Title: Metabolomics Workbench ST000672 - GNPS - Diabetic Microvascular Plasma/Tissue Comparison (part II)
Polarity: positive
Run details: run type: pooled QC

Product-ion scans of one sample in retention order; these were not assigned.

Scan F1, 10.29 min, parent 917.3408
611.880 (0.06)
612.885 (0.62)
613.892 (0.39)
614.894 (0.04)
917.344 (1.00)

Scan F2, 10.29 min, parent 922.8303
293.227 (0.03)
311.237 (0.05)
313.274 (0.02)
339.289 (0.02)
577.519 (1.00)
621.489 (0.03)
623.503 (0.21)
649.519 (0.20)
651.532 (0.03)
905.753 (0.15)

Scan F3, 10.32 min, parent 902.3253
596.856 (0.05)
597.863 (0.52)
598.865 (0.05)
601.516 (0.04)
602.518 (0.10)
603.532 (0.05)
604.539 (0.05)
605.539 (0.01)
612.883 (0.01)
613.887 (0.31)
614.893 (0.03)
884.772 (0.01)
885.346 (0.01)
885.779 (0.01)
902.320 (1.00)

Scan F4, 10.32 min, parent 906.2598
429.083 (0.24)
601.530 (0.35)
602.820 (0.32)
603.836 (0.76)
604.826 (0.35)
607.861 (0.26)
608.861 (0.35)
609.851 (0.29)
612.892 (0.23)
613.888 (0.56)
617.883 (1.00)
623.500 (0.47)
846.452 (0.28)
903.438 (0.57)

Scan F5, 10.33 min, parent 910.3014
565.514 (0.01)
604.836 (0.01)
605.838 (0.14)
606.843 (0.17)
607.852 (0.16)
608.857 (0.13)
609.859 (0.11)
610.871 (0.09)
611.877 (0.07)
612.881 (0.04)
613.887 (0.01)
725.550 (0.01)
817.507 (0.01)
907.376 (0.01)
910.299 (1.00)

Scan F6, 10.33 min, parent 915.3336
609.865 (0.05)
610.871 (0.40)
611.878 (0.41)
612.884 (0.26)
613.890 (0.10)
614.894 (0.02)
915.329 (1.00)

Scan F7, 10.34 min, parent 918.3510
612.885 (0.18)
613.890 (0.81)
614.897 (0.18)
915.409 (0.02)
918.348 (1.00)

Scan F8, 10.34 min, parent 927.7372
313.272 (0.01)
314.262 (0.01)
578.513 (0.02)
579.520 (0.03)
579.542 (0.01)
580.512 (0.01)
580.538 (0.01)
581.532 (0.01)
582.550 (0.01)
601.524 (0.02)
602.526 (0.01)
603.522 (0.01)
604.525 (0.03)
605.538 (0.02)
605.570 (0.01)
606.533 (0.01)
606.557 (0.01)
612.882 (0.02)
613.886 (0.05)
614.903 (0.01)
626.506 (0.01)
626.535 (0.01)
627.523 (0.02)
627.560 (0.01)
628.531 (0.03)
629.552 (0.01)
630.557 (0.02)
652.536 (0.01)
653.539 (0.01)
654.545 (0.03)
909.772 (0.01)
910.747 (0.03)
910.791 (0.04)
918.272 (0.01)
918.340 (0.02)
927.737 (1.00)

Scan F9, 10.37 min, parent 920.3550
612.885 (0.01)
613.891 (0.23)
614.894 (0.45)
615.897 (0.47)
616.901 (0.03)
917.403 (0.02)
920.349 (1.00)

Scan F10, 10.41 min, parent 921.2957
611.878 (0.01)
612.884 (0.01)
613.891 (0.03)
614.894 (0.10)
615.897 (0.15)
616.899 (0.13)
632.853 (0.01)
633.858 (0.01)
918.350 (0.01)
921.297 (1.00)

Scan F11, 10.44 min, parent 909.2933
604.833 (0.09)
605.840 (0.14)
606.845 (0.12)
607.852 (0.10)
608.860 (0.10)
609.864 (0.08)
610.871 (0.06)
611.876 (0.03)
612.882 (0.02)
613.883 (0.01)
906.393 (0.01)
909.295 (1.00)

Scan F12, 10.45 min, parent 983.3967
88.114 (0.10)
100.114 (0.01)
355.072 (0.01)
356.060 (0.01)
533.002 (0.01)
697.504 (0.01)
923.306 (0.12)
924.315 (0.01)
925.290 (0.02)
925.324 (0.03)
983.399 (1.00)

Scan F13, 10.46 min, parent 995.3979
88.115 (0.06)
100.112 (0.04)
102.130 (0.03)
545.508 (0.18)
546.001 (0.04)
546.018 (0.05)
546.503 (0.04)
613.906 (0.01)
922.314 (0.02)
929.776 (0.03)
935.582 (0.01)
935.716 (0.03)
995.392 (1.00)

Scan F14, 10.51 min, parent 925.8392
293.226 (0.03)
311.236 (0.06)
312.239 (0.03)
579.534 (0.63)
580.537 (1.00)
623.501 (0.13)
624.506 (0.26)
651.534 (0.10)
652.536 (0.23)
908.776 (0.21)

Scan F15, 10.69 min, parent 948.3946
184.071 (0.01)
610.870 (0.01)
611.877 (0.08)
611.910 (0.02)
612.880 (0.10)
613.884 (0.04)
614.904 (0.01)
642.928 (0.02)
643.934 (0.19)
644.940 (0.23)
645.945 (0.07)
825.806 (0.01)
826.836 (0.01)
888.413 (0.01)
888.588 (0.01)
948.392 (1.00)

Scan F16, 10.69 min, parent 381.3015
60.085 (0.06)
88.114 (0.84)
88.123 (0.11)
89.114 (0.23)
102.128 (1.00)
103.132 (0.33)
196.120 (0.28)
220.918 (0.42)
260.965 (0.84)
280.083 (0.07)
280.108 (0.54)
294.187 (0.21)
298.151 (0.21)
320.923 (0.07)
320.957 (0.61)
320.979 (0.07)
321.016 (0.29)
321.164 (0.22)
346.245 (0.15)
363.198 (0.31)

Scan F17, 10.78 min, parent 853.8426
551.503 (0.06)
552.506 (0.12)
565.516 (0.01)
566.522 (0.02)
579.534 (0.09)
580.537 (0.20)
714.709 (0.01)
780.757 (0.03)
853.835 (1.00)

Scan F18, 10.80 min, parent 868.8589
579.534 (0.31)
580.537 (0.95)
581.540 (1.00)

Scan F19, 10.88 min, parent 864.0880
88.111 (0.02)
562.582 (0.03)
563.541 (0.34)
564.517 (0.04)
564.544 (0.58)
566.544 (0.02)
577.519 (0.07)
577.551 (0.04)
578.490 (0.04)
578.523 (0.23)
579.534 (0.08)
579.550 (0.06)
589.554 (0.46)
590.562 (1.00)
590.596 (0.02)
591.590 (0.03)
592.565 (0.03)
592.584 (0.06)
604.549 (0.08)
762.589 (0.19)
803.783 (0.04)
846.751 (0.03)
846.792 (0.41)

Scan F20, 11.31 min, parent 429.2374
88.114 (0.06)
89.118 (0.02)
102.129 (0.06)
103.133 (0.02)
149.095 (0.03)
163.108 (0.02)
165.091 (0.13)
167.066 (0.01)
173.128 (0.01)
175.113 (0.01)
177.094 (0.02)
189.055 (0.01)
189.125 (0.01)
191.104 (0.01)
233.155 (0.02)
265.000 (0.01)
271.155 (0.01)
272.165 (0.01)
295.193 (0.01)
309.052 (0.01)
317.244 (0.02)
324.938 (0.02)
324.985 (0.01)
342.198 (0.02)
344.128 (0.02)
368.915 (0.01)
368.979 (0.02)
369.122 (0.01)
369.199 (0.01)
371.160 (0.04)
376.920 (0.02)
383.333 (0.18)
385.018 (0.01)
412.278 (0.01)
412.390 (0.01)
429.242 (1.00)

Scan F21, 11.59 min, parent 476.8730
86.096 (0.14)
88.113 (0.14)
128.955 (0.45)
269.041 (0.25)
345.096 (0.19)
356.931 (0.52)
356.949 (0.28)
398.846 (1.00)
416.896 (0.92)
416.908 (0.20)
416.942 (0.31)
416.979 (0.61)
417.006 (0.61)
432.978 (0.21)
440.890 (0.42)

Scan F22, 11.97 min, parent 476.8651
86.095 (0.08)
163.032 (0.06)
269.029 (0.30)
312.897 (0.56)
356.916 (0.09)
356.938 (0.45)
398.859 (0.27)
398.879 (0.54)
398.951 (0.36)
416.830 (0.09)
416.963 (0.37)
417.016 (0.19)
432.979 (0.57)
433.048 (0.99)
440.890 (1.00)
459.292 (0.85)

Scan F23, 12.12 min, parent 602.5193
88.113 (1.00)
102.127 (0.03)
212.117 (0.19)
357.059 (0.03)
385.325 (0.05)
413.266 (0.04)
416.252 (0.05)
417.267 (0.08)
439.363 (0.02)
515.345 (0.05)
525.207 (0.07)
525.226 (0.06)
537.247 (0.07)
555.264 (0.02)
567.283 (0.02)
567.404 (0.02)
567.443 (0.03)
585.438 (0.02)

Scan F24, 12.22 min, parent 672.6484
123.118 (0.02)
227.126 (0.01)
381.234 (0.01)
399.235 (0.02)
467.374 (0.02)
483.369 (0.01)
509.452 (0.01)
547.013 (0.01)
635.604 (0.01)
636.103 (0.02)
637.462 (0.03)
672.648 (1.00)

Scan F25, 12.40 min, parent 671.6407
123.118 (0.01)
551.507 (0.01)
573.479 (0.01)
635.100 (0.04)
653.854 (0.01)
669.496 (0.01)
671.645 (1.00)

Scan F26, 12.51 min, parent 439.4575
59.064 (0.04)
88.114 (1.00)
89.117 (0.03)
102.128 (0.11)
319.008 (0.04)
338.212 (0.03)
352.200 (0.09)
352.357 (0.15)
357.147 (0.07)
379.204 (0.02)
379.235 (0.04)
398.299 (0.03)
421.253 (0.04)
422.344 (0.02)
439.464 (0.78)

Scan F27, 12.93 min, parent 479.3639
88.113 (1.00)
89.117 (0.24)

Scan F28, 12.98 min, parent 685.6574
123.118 (0.02)
412.335 (0.01)
439.367 (0.01)
440.385 (0.03)
467.406 (0.03)
468.411 (0.04)
496.446 (0.01)
570.407 (0.01)
649.115 (0.03)
683.471 (0.02)
685.659 (1.00)

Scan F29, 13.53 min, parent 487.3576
59.064 (0.05)
88.113 (1.00)
89.116 (0.05)
97.078 (0.13)
102.129 (0.16)
329.243 (0.09)
339.030 (0.03)
339.042 (0.09)
367.018 (0.04)
371.163 (0.03)
383.025 (0.09)
426.972 (0.03)
427.005 (0.16)
427.322 (0.03)

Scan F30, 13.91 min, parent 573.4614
59.063 (0.19)
88.112 (0.01)
102.128 (0.01)
384.321 (0.01)
413.263 (0.02)
414.277 (0.02)
415.274 (0.05)
513.184 (0.03)
513.234 (0.01)
513.257 (0.01)
538.483 (0.03)
556.430 (0.01)
573.466 (1.00)

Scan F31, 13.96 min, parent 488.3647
88.113 (0.21)
89.060 (0.03)
102.130 (0.05)
121.064 (0.04)
133.088 (0.10)
165.091 (0.05)
177.112 (0.03)
209.121 (0.02)
233.190 (0.07)
277.209 (0.07)
321.241 (0.03)
359.208 (0.36)
383.989 (0.02)
471.333 (1.00)

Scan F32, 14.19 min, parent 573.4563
59.063 (0.19)
88.114 (0.01)
356.294 (0.01)
412.345 (0.01)
413.261 (0.02)
415.271 (0.02)
453.191 (0.03)
513.213 (0.01)
513.240 (0.03)
529.220 (0.01)
538.323 (0.01)
538.491 (0.01)
556.276 (0.01)
573.464 (1.00)

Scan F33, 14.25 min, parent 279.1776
54.989 (0.02)
88.114 (0.21)
98.976 (1.00)
121.029 (0.02)
149.023 (0.58)
158.012 (0.03)
158.996 (0.45)
159.033 (0.65)
173.052 (0.02)
177.043 (0.02)
201.046 (0.23)
205.086 (0.06)
219.017 (0.03)
219.054 (0.21)
219.090 (0.18)

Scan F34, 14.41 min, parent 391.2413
71.088 (0.03)
113.133 (0.02)
121.029 (0.02)
149.024 (1.00)
167.034 (0.12)
261.149 (0.02)
279.159 (0.07)

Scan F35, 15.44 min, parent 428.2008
60.084 (0.03)
88.113 (0.74)
100.113 (0.03)
102.128 (1.00)
121.066 (0.03)
132.141 (0.02)
165.092 (0.03)
185.120 (0.05)
186.120 (0.03)
263.981 (0.03)
271.153 (0.20)
299.152 (0.05)
323.910 (0.03)
323.943 (0.06)
338.862 (0.03)
343.136 (0.04)
345.986 (0.03)
356.872 (0.05)
367.889 (0.07)
367.953 (0.07)
368.378 (0.03)
411.281 (0.02)
411.393 (0.03)
428.200 (0.76)

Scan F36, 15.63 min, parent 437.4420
59.065 (0.02)
88.113 (1.00)
102.129 (0.06)
149.023 (0.11)
150.028 (0.05)
256.964 (0.14)
336.185 (0.03)
350.223 (0.05)
350.340 (0.15)
377.048 (0.02)
377.120 (0.05)
377.200 (0.18)
377.249 (0.07)
392.288 (0.12)
402.316 (0.06)
420.318 (0.03)

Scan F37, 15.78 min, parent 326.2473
88.113 (1.00)
89.117 (0.05)
102.128 (0.05)
107.968 (0.05)
175.137 (0.03)
181.014 (0.04)
225.131 (0.03)
239.150 (0.05)
243.191 (0.03)
265.959 (0.10)
265.987 (0.03)
266.145 (0.03)
284.183 (0.03)
291.162 (0.03)
291.189 (0.03)
309.162 (0.03)
309.227 (0.19)
326.248 (0.83)

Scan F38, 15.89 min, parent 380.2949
60.085 (0.03)
88.114 (0.16)
102.129 (1.00)
195.124 (0.09)
201.047 (0.06)
251.045 (0.07)
259.940 (0.20)
279.093 (0.62)
285.946 (0.02)
293.166 (0.02)
293.201 (0.02)
297.162 (0.03)
319.878 (0.03)
319.997 (0.04)
327.281 (0.03)
338.956 (0.02)
363.176 (0.04)
363.308 (0.15)

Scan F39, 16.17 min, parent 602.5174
88.113 (0.35)
212.120 (0.08)
414.278 (0.01)
417.256 (0.02)
441.390 (0.01)
507.154 (0.02)
525.218 (0.04)
567.538 (0.01)
585.425 (0.02)
585.443 (0.02)
602.511 (1.00)

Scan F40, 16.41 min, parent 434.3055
59.063 (0.02)
74.096 (0.01)
88.114 (0.50)
89.115 (0.01)
100.114 (0.02)
102.128 (0.08)
149.021 (0.01)
254.907 (0.02)
264.060 (0.01)
286.898 (0.03)
296.916 (0.06)
302.892 (0.01)
313.972 (0.01)
320.896 (0.01)
320.910 (0.01)
333.136 (0.08)
346.069 (0.01)
351.205 (0.08)
353.324 (0.04)
356.933 (0.18)
356.965 (0.03)
373.916 (0.02)
373.959 (0.12)
374.002 (0.02)
381.313 (0.03)
381.328 (0.01)
399.247 (0.04)
399.275 (0.08)
399.325 (0.12)
417.263 (0.03)
417.334 (0.07)
434.310 (1.00)
